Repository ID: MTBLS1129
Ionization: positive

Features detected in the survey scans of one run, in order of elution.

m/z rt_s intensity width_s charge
470.383 386 4.3e3 3 -
260.133 386 1.9e4 3 -
251.645 386 1.1e4 3 -
279.092 386 9.8e3 11 -
278.604 386 6.4e3 3 -
536.228 386 6.0e3 3 -
586.239 386 3.4e3 3 -
167.548 386 3.3e3 35 -
457.200 386 9.1e3 2 -
510.356 386 3.9e3 2 -
480.705 386 1.4e4 2 -
498.230 386 9.9e3 4 -
372.346 386 8.1e3 4 1
539.278 386 7.7e3 2 2
308.293 386 7.2e3 3 -
629.314 387 2.2e4 6 1
322.630 387 2.1e4 10 2
512.315 387 6.2e3 4 2
331.625 387 4.8e3 5 2
612.320 387 4.4e3 10 1
645.278 387 4.0e3 6 -
486.269 387 1.1e4 5 -
544.758 387 1.0e4 4 -
426.567 387 9.3e3 2 -
314.642 387 8.9e3 10 2
331.125 387 6.3e3 10 -
644.262 387 6.2e3 6 -
583.811 387 3.4e3 4 2
623.297 387 1.6e4 9 1
528.364 387 1.1e4 5 1
590.330 387 9.8e3 6 -
282.652 387 9.4e3 4 2
552.318 387 7.7e3 4 2
805.002 387 5.7e3 3 2
757.918 387 5.0e3 3 2
470.288 387 4.9e3 2 2
497.753 387 4.2e3 4 -
955.548 388 1.6e4 3 1
290.152 388 6.5e3 3 -
290.640 388 6.2e3 5 2
435.223 388 5.6e3 2 -
550.318 388 5.3e3 4 2
288.638 388 5.0e3 2 -
917.597 388 3.6e3 3 1
392.353 388 3.5e3 3 -
625.453 388 1.7e4 2 -
184.072 388 1.7e4 4 -
524.157 388 1.3e4 3 -
518.775 388 1.2e4 3 -
801.998 388 9.9e3 3 2
526.887 388 7.2e3 2 -
477.782 388 7.1e3 3 -
373.872 388 7.1e3 4 3
280.959 388 6.0e3 3 -
836.499 388 4.2e3 3 2
284.296 388 2.2e4 4 1
717.942 388 1.6e4 3 2
533.343 388 9.7e3 1 2
476.746 388 9.0e3 4 -
477.775 388 7.7e3 3 -
479.296 388 6.4e3 2 -
981.613 388 6.1e3 3 1
728.930 388 5.4e3 3 2
759.971 388 5.3e3 3 -
897.559 388 4.3e3 3 1
998.092 388 4.3e3 3 -
159.946 388 4.0e3 5 -
240.622 388 3.7e3 4 -
499.530 388 3.6e3 3 -
345.171 388 3.6e3 4 2
387.196 388 3.5e3 5 2
304.627 388 3.2e3 4 -
491.313 389 2.5e4 3 2
420.287 389 2.3e4 3 1
417.236 389 2.0e4 4 1
477.248 389 1.8e4 3 -
439.896 389 1.6e4 3 -
736.916 389 1.2e4 3 2
364.261 389 1.2e4 4 1
510.288 389 1.1e4 3 2
508.285 389 1.1e4 4 2
230.638 389 1.1e4 4 2
770.958 389 8.1e3 3 2
875.588 389 7.1e3 2 1
507.283 389 7.0e3 4 -
509.284 389 6.0e3 3 2
395.254 389 6.0e3 3 -
870.487 389 5.9e3 3 1
449.783 389 5.8e3 3 -
460.500 389 4.8e3 3 -
468.761 389 4.5e3 3 -
415.189 389 4.3e3 4 -
345.166 389 3.7e3 2 2
628.290 389 3.6e3 9 -
591.332 389 3.5e3 5 -
578.276 389 3.4e3 5 -
474.228 389 1.7e4 4 -
260.658 389 1.4e4 4 2
251.149 389 9.4e3 4 -
506.276 389 9.3e3 2 -
539.240 389 8.5e3 4 -
240.625 389 4.1e3 2 -
694.886 389 3.9e3 2 2
479.758 389 3.4e3 3 -
494.218 389 9.7e3 3 1
506.271 389 9.4e3 5 -
247.630 389 7.9e3 3 2
451.212 389 7.4e3 4 -
522.249 390 1.7e4 5 -
480.566 390 1.6e4 2 -
257.601 390 1.1e4 4 -
544.235 390 4.0e3 3 -
503.327 390 1.3e4 2 -
530.325 390 3.2e3 4 -
321.209 391 1.6e4 2 -
198.941 391 1.3e4 1 -
332.331 391 1.0e4 2 -
231.908 391 7.8e3 2 -
101.948 391 7.0e3 1 -
229.143 391 3.5e3 3 -
594.352 391 1.4e4 3 1
548.372 391 1.2e4 3 1
327.290 391 5.7e3 4 -
564.300 391 5.5e3 4 -
301.620 391 4.0e3 3 -
428.335 391 5.3e3 17 -
445.335 391 4.4e3 18 -
570.355 391 4.2e3 3 -
308.295 391 3.5e3 4 -
293.663 391 3.5e3 3 -
518.257 392 2.1e4 3 1
305.662 392 8.1e3 4 2
625.390 392 7.5e3 31 1
472.361 392 4.3e3 13 -
363.318 392 5.3e3 4 -
533.389 392 8.9e3 4 1
300.990 392 7.0e3 6 1
125.084 392 4.5e3 4 -
240.096 392 3.6e3 2 -
281.662 393 9.4e3 3 -
406.274 393 1.6e4 4 1
301.140 393 5.4e3 5 -
323.132 393 5.0e3 3 -
472.366 393 4.4e3 3 -
283.261 393 1.8e4 3 1
399.177 393 8.7e3 3 -
590.325 393 4.8e3 3 -
331.619 393 4.5e3 4 2
355.069 393 3.4e3 3 -
411.093 393 1.2e4 3 1
289.658 393 1.2e4 5 2
215.092 393 4.6e3 22 -
371.100 393 4.1e3 3 1
259.150 393 3.5e3 4 -
452.372 394 1.7e4 3 1
274.656 394 1.4e4 4 2
533.382 394 7.9e3 3 -
327.250 394 4.5e3 2 -
272.933 394 3.4e3 6 -
577.417 395 1.0e4 5 -
167.011 395 7.7e3 30 -
326.378 395 4.9e3 3 1
255.945 395 5.3e3 7 -
125.083 395 4.7e3 2 -
627.533 395 4.7e3 19 -
151.034 395 3.4e3 11 -
512.307 396 8.5e3 4 2
427.303 396 4.7e3 25 -
533.387 396 8.5e3 4 -
414.357 397 1.5e4 3 1
518.319 397 4.4e3 3 -
824.531 397 3.2e3 3 1
443.251 397 1.0e4 2 -
358.368 397 6.0e3 3 1
965.559 397 3.2e3 3 1
483.285 397 1.5e4 3 2
270.609 397 1.1e4 4 2
464.814 397 1.0e4 3 1
252.636 397 4.9e3 3 -
461.223 397 3.6e3 10 -
272.659 398 9.8e3 4 -
244.149 398 4.8e3 4 -
430.388 398 4.6e3 9 1
236.999 398 3.6e3 15 -
530.359 398 1.4e4 3 -
525.310 398 8.3e3 4 2
310.306 398 6.0e3 2 -
780.509 398 5.6e3 4 -
274.168 398 3.5e3 3 -
528.346 398 7.6e3 3 -
548.609 398 5.4e3 2 -
485.277 398 5.3e3 2 -
586.325 398 4.0e3 3 -
504.260 398 3.5e3 1 -
632.326 399 6.6e3 3 1
468.531 399 3.3e3 3 -
450.295 399 1.6e4 4 1
463.211 399 7.2e3 4 -
285.674 399 4.8e3 4 -
253.633 399 1.5e4 4 2
